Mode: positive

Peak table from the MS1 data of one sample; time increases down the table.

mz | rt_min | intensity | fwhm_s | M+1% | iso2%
654.410 | 14.15 | 4.2e1 | 4 | - | -
744.476 | 14.16 | 1.6e2 | 22 | - | -
632.406 | 14.16 | 1.1e2 | 16 | - | -
986.602 | 14.16 | 1.1e2 | 19 | 56 | -
851.417 | 14.16 | 8.1e1 | 13 | - | -
741.458 | 14.16 | 7.3e1 | 5 | - | -
847.476 | 14.16 | 7.3e1 | 16 | - | -
899.401 | 14.16 | 6.7e1 | 4 | - | -
625.434 | 14.16 | 6.5e1 | 5 | - | -
831.474 | 14.16 | 5.9e1 | 13 | - | -
514.744 | 14.16 | 5.3e1 | 11 | - | -
641.292 | 14.16 | 5.0e1 | 6 | - | -
871.386 | 14.16 | 5.0e1 | 6 | - | -
1004.610 | 14.16 | 4.1e1 | 5 | - | -
780.540 | 14.16 | 1.6e2 | 42 | - | -
771.500 | 14.16 | 1.1e2 | 19 | - | -
664.417 | 14.16 | 1.1e2 | 13 | - | -
842.534 | 14.16 | 7.3e1 | 19 | - | -
263.233 | 14.16 | 5.8e1 | 10 | - | -
902.987 | 14.16 | 5.4e1 | 15 | - | -
641.435 | 14.16 | 5.1e1 | 7 | - | -
579.389 | 14.16 | 5.0e1 | 3 | - | -
669.296 | 14.16 | 4.8e1 | 5 | - | -
739.339 | 14.16 | 4.8e1 | 6 | - | -
871.399 | 14.16 | 4.6e1 | 5 | - | -
898.429 | 14.16 | 4.4e1 | 5 | - | -
649.408 | 14.17 | 1.4e2 | 12 | - | -
355.281 | 14.17 | 9.1e1 | 15 | - | -
807.456 | 14.17 | 9.0e1 | 21 | - | -
798.512 | 14.17 | 8.9e1 | 4 | - | -
643.455 | 14.17 | 8.8e1 | 6 | - | -
291.193 | 14.17 | 6.8e1 | 12 | - | -
804.483 | 14.17 | 6.1e1 | 11 | - | -
903.478 | 14.17 | 5.9e1 | 5 | - | -
337.274 | 14.17 | 5.6e1 | 7 | - | -
395.253 | 14.17 | 5.2e1 | 6 | - | -
697.306 | 14.17 | 4.8e1 | 5 | - | -
280.234 | 14.17 | 4.3e1 | 4 | - | -
533.370 | 14.17 | 4.2e1 | 10 | - | -
993.556 | 14.17 | 4.2e1 | 10 | - | -
